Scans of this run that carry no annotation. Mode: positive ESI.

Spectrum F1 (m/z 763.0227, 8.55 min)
        peak  mass/charge    rel. int.
--------------------------------------
           1      760.018           66
           2      759.511           86
           3      753.461           49
           4      695.414           56
           5      637.381           54
           6      579.337           44
           7      447.298           59
           8      405.211           47
           9      233.177           83
          10      175.137           93
          11      157.125           56
          12      117.096          100
          13      103.044           51
          14       99.086           46

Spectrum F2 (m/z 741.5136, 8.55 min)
        peak  mass/charge    rel. int.
--------------------------------------
           1      709.436           32
           2      651.393           35
           3      593.353           29
           4      535.311           26
           5      477.266           25
           6      447.291           25
           7      419.229           28
           8      233.179           48
           9      175.138          100
          10      157.124           39
          11      117.095           79
          12      108.092           29
          13      103.043           40
          14       99.085           30

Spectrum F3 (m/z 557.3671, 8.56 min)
        peak  mass/charge    rel. int.
--------------------------------------
           1      557.364          100
           2      356.072           44
           3      355.072           86
           4      301.062           21
           5      300.063           26
           6      299.064           68
           7      285.013           68
           8      281.050           20
           9      267.004           18
          10      226.047           20
          11      225.046           69
          12      224.067           29
          13      223.067           85
          14       73.053           17

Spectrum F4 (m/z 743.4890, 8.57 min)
        peak  mass/charge    rel. int.
--------------------------------------
           1      743.488          100
           2      709.437            3
           3      651.397            3
           4      535.312            3
           5      505.336            3
           6      477.270            3
           7      447.295            3
           8      419.228            4
           9      331.211            2
          10      233.175            3
          11      175.137            5
          12      157.127            3
          13      117.096            6
          14      103.043            3

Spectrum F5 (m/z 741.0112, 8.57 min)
        peak  mass/charge    rel. int.
--------------------------------------
           1      737.494           56
           2      651.389           28
           3      593.353           45
           4      535.314           38
           5      477.273           36
           6      447.296           43
           7      419.225           43
           8      389.253           41
           9      233.179           44
          10      186.126           31
          11      175.138           83
          12      157.125           41
          13      117.096          100
          14       99.085           32

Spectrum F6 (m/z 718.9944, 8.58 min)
        peak  mass/charge    rel. int.
--------------------------------------
           1      665.411           56
           2      607.374           44
           3      563.374           36
           4      491.285           42
           5      447.295           43
           6      433.244           45
           7      389.253           42
           8      375.201           49
           9      331.214           41
          10      233.180           53
          11      175.137          100
          12      157.127           51
          13      117.095           86
          14       99.085           51

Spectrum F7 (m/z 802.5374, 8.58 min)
        peak  mass/charge    rel. int.
--------------------------------------
           1      802.538          100
           2      769.492            6
           3      711.453            5
           4      653.409            5
           5      595.367            6
           6      389.253            5
           7      363.201            4
           8      233.179            4
           9      186.128            6
          10      175.138           10
          11      157.128            4
          12      157.106            4
          13      117.096           10
          14       99.086            5

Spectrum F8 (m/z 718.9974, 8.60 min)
        peak  mass/charge    rel. int.
--------------------------------------
           1      715.475           50
           2      607.368           49
           3      491.281           40
           4      447.290           41
           5      389.260           45
           6      375.203           45
           7      331.214           39
           8      233.179           50
           9      186.129           46
          10      175.137           69
          11      157.125           42
          12      157.108           39
          13      117.097          100
          14      103.044           49

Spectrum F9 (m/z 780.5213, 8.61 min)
        peak  mass/charge    rel. int.
--------------------------------------
           1      780.525          100
           2      667.433            4
           3      609.387            4
           4      551.342            4
           5      505.331            4
           6      493.296            4
           7      447.294            7
           8      377.215            3
           9      331.214            3
          10      186.129            5
          11      175.138            7
          12      157.108            4
          13      151.088            4
          14      117.096            9

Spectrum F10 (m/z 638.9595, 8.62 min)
        peak  mass/charge    rel. int.
--------------------------------------
           1      636.419           36
           2      636.083           71
           3      635.748          100
           4      635.413           49
           5      621.423           22
           6      563.380           22
           7      505.338           36
           8      447.294           52
           9      389.253           42
          10      371.242           17
          11      331.213           22
          12      233.177           17
          13      175.137           42
          14      117.096           54

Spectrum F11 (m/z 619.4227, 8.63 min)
        peak  mass/charge    rel. int.
--------------------------------------
           1      597.346           52
           2      505.337           46
           3      447.294           59
           4      389.258           42
           5      233.177           48
           6      177.116           37
           7      175.136           90
           8      157.127           53
           9      133.092           56
          10      117.095          100
          11      115.079           38
          12       99.086           50
          13       89.065           37
          14       87.051           35

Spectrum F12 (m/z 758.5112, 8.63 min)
        peak  mass/charge    rel. int.
--------------------------------------
           1      758.510          100
           2      739.485            4
           3      681.438            3
           4      623.402            3
           5      565.359            4
           6      507.318            3
           7      505.336            3
           8      389.253            3
           9      233.177            4
          10      186.128            4
          11      177.116            3
          12      175.137            5
          13      157.109            4
          14      117.095            7

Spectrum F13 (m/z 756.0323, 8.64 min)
        peak  mass/charge    rel. int.
--------------------------------------
           1      681.440           65
           2      623.399           47
           3      565.358           41
           4      449.270           40
           5      447.296           59
           6      391.236           45
           7      389.254           50
           8      233.178           69
           9      175.137          100
          10      157.125           48
          11      157.108           38
          12      117.096           98
          13      115.081           39
          14       99.086           51

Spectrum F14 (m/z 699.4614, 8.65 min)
        peak  mass/charge    rel. int.
--------------------------------------
           1      699.460          100
           2      697.423            3
           3      621.391            3
           4      563.342            3
           5      505.300            3
           6      447.260            3
           7      389.252            4
           8      389.223            3
           9      313.200            2
          10      233.179            3
          11      175.135            5
          12      133.091            3
          13      117.095            7
          14      117.059            3

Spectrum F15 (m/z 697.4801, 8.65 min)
        peak  mass/charge    rel. int.
--------------------------------------
           1      670.454           45
           2      621.390           34
           3      563.344           50
           4      505.301           44
           5      447.265           40
           6      389.254           41
           7      233.178           44
           8      175.137           81
           9      157.127           34
          10      133.091           40
          11      117.096          100
          12      117.060           49
          13       99.086           36
          14       87.049           35

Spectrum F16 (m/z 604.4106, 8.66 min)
        peak  mass/charge    rel. int.
--------------------------------------
           1      563.380           42
           2      553.323           55
           3      505.336           53
           4      495.279           35
           5      447.292           84
           6      437.237           41
           7      433.261           35
           8      389.252          100
           9      331.212           35
          10      313.203           34
          11      233.179           51
          12      175.136           52
          13      133.090           60
          14      117.096           84

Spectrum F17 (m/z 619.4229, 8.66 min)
        peak  mass/charge    rel. int.
--------------------------------------
           1      616.395           50
           2      597.349           62
           3      539.302           58
           4      505.335           56
           5      447.297           69
           6      389.252           63
           7      331.215           48
           8      177.117           32
           9      175.139           62
          10      133.091           56
          11      117.096          100
          12      115.080           36
          13       89.065           38
          14       87.050           53

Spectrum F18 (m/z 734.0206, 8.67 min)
        peak  mass/charge    rel. int.
--------------------------------------
           1      732.454           51
           2      696.462           38
           3      695.461           41
           4      637.419           42
           5      579.371           57
           6      463.289           35
           7      389.257           37
           8      233.183           47
           9      186.127           37
          10      175.137           83
          11      133.089           57
          12      131.077           39
          13      117.096          100
          14       99.085           61

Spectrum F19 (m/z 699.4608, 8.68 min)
        peak  mass/charge    rel. int.
--------------------------------------
           1      699.460          100
           2      670.957            3
           3      670.459            3
           4      621.383            3
           5      563.370            3
           6      563.345            3
           7      505.302            4
           8      447.293            3
           9      447.256            4
          10      389.249            4
          11      389.217            4
          12      186.129            3
          13      175.137            5
          14      117.095            8

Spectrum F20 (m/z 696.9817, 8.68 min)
        peak  mass/charge    rel. int.
--------------------------------------
           1      693.473           67
           2      679.423           32
           3      670.962           44
           4      621.378           31
           5      563.339           41
           6      505.298           42
           7      447.295           37
           8      447.259           39
           9      389.256           45
          10      389.221           37
          11      233.177           41
          12      175.137           88
          13      117.095          100
          14       99.086           50

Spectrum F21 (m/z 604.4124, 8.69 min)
        peak  mass/charge    rel. int.
--------------------------------------
           1      604.406           33
           2      601.385           38
           3      563.378           76
           4      505.336           65
           5      447.290           98
           6      437.237           44
           7      389.252           68
           8      371.242           42
           9      331.209           48
          10      313.202           38
          11      175.138           75
          12      133.090           30
          13      117.096          100
          14      115.080           28

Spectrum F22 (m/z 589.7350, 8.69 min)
        peak  mass/charge    rel. int.
--------------------------------------
           1      587.555           28
           2      567.335           42
           3      563.377           31
           4      509.294           30
           5      505.335           58
           6      447.292           87
           7      440.270           30
           8      393.211           36
           9      389.253           76
          10      331.213           45
          11      313.202           41
          12      175.138           58
          13      133.090           38
          14      117.096          100

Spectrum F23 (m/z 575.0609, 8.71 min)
        peak  mass/charge    rel. int.
--------------------------------------
           1      563.370           37
           2      523.306           34
           3      505.333           66
           4      476.293           34
           5      447.289           92
           6      418.254           43
           7      389.246          100
           8      349.185           32
           9      331.213           54
          10      313.202           42
          11      177.117           33
          12      175.137           42
          13      133.091           39
          14      117.096           62

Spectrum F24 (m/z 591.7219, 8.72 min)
        peak  mass/charge    rel. int.
--------------------------------------
           1      591.723          100
           2      567.339            7
           3      505.334            6
           4      469.292            5
           5      447.296           16
           6      440.277            5
           7      393.213           10
           8      389.254            9
           9      382.226            5
          10      313.200           12
          11      233.176            6
          12      133.090            7
          13      117.096            7
          14       99.085            7

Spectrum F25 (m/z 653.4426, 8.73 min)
        peak  mass/charge    rel. int.
--------------------------------------
           1      650.419           49
           2      650.082           65
           3      623.400           39
           4      595.730           66
           5      389.251           38
           6      377.218           39
           7      177.117           58
           8      175.135           73
           9      144.081           50
          10      133.091           80
          11      117.095          100
          12      115.082           49
          13       99.086           47
          14       89.066           39

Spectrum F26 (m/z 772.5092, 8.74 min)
        peak  mass/charge    rel. int.
--------------------------------------
           1      772.506          100
           2      767.476            4
           3      709.435            3
           4      651.392            3
           5      535.307            4
           6      477.266            4
           7      447.296            3
           8      419.230            3
           9      389.254            4
          10      186.127            4
          11      175.136            5
          12      157.107            3
          13      117.096            6
          14      103.045            3

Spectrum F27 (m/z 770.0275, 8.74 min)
        peak  mass/charge    rel. int.
--------------------------------------
           1      767.474           38
           2      709.438           35
           3      651.392           31
           4      593.350           39
           5      505.336           26
           6      447.297           41
           7      419.224           28
           8      389.253           54
           9      313.201           27
          10      233.177           39
          11      175.137           71
          12      157.125           35
          13      117.096          100
          14       99.084           33

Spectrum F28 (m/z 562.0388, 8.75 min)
        peak  mass/charge    rel. int.
--------------------------------------
           1      562.035          100
           2      559.386            9
           3      505.334            9
           4      447.294           16
           5      425.261            5
           6      389.253           13
           7      371.243            6
           8      363.197            5
           9      313.201            7
          10      305.163            6
          11      175.135            7
          12      157.126            5
          13      133.090            6
          14      117.096            6

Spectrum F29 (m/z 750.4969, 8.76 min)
        peak  mass/charge    rel. int.
--------------------------------------
           1      750.495          100
           2      748.492            5
           3      748.153           10
           4      747.821           12
           5      747.486           12
           6      723.458            4
           7      665.411            3
           8      607.364            3
           9      447.296            4
          10      389.250            3
          11      375.201            3
          12      175.137            5
          13      157.125            3
          14      117.096            6

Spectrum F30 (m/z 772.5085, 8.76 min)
        peak  mass/charge    rel. int.
--------------------------------------
           1      772.507          100
           2      767.478            3
           3      709.442            3
           4      651.395            3
           5      447.294            4
           6      419.225            3
           7      389.253            4
           8      361.186            3
           9      233.179            3
          10      186.127            3
          11      175.138            6
          12      157.126            4
          13      117.096            7
          14       99.086            3

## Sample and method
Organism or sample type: Mus musculus
Acquired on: impact
Study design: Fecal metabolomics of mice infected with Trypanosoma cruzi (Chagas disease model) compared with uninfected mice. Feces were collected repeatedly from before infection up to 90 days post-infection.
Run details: infection phase: post; method: LC-MS C18 positive ESI, maXis Impact; extract: 50% methanol; material: feces; time: day 17 post-infection; health: Chagas disease (infected); latitude and longitude as deposited: 32.84 N, 117.26 W; treatment: Trypanosoma cruzi infection (CL+Luc)
Repository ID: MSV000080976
